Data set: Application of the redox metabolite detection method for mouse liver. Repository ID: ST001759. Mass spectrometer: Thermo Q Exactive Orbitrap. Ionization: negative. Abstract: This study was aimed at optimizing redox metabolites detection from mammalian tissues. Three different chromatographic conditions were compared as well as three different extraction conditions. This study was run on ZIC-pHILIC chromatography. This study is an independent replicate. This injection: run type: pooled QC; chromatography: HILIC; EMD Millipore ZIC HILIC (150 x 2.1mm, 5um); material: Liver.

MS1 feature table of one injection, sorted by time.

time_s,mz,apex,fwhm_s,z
119,196.867,1.8e4,10,-
119,91.178,1.8e4,19,-
119,126.093,1.8e4,12,-
119,247.170,1.8e4,15,-
119,693.452,1.7e4,19,-
119,280.207,1.7e4,9,-
119,259.955,1.6e4,4,-
121,524.278,6.6e4,12,1
121,269.139,4.1e4,4,-
121,236.105,2.6e4,43,-
121,240.160,1.8e4,7,-
121,114.020,1.7e4,10,-
122,496.273,1.9e4,13,-
122,371.208,6.4e4,7,1
122,258.008,4.3e4,7,-
122,628.328,4.0e4,13,1
122,571.290,3.3e4,11,-
122,479.298,3.1e4,15,-
122,314.951,3.0e4,9,-
122,223.077,2.6e4,5,-
122,197.118,2.4e4,12,-
122,269.176,1.8e4,9,-
122,295.228,1.8e4,7,-
122,224.028,1.6e4,7,-
124,606.342,1.9e4,12,-
124,500.278,6.1e4,15,1
124,294.179,5.4e4,65,-
124,185.118,5.0e4,196,-
124,183.139,3.1e4,10,-
124,476.279,3.0e4,10,-
124,299.027,2.7e4,6,-
124,438.271,2.5e4,12,-
124,253.145,2.5e4,34,-
124,235.134,2.4e4,26,-
124,125.024,2.3e4,15,-
124,463.283,2.2e4,9,-
124,113.097,2.2e4,30,-
124,213.150,1.9e4,13,-
124,226.145,1.7e4,4,-
124,570.342,1.7e4,9,-
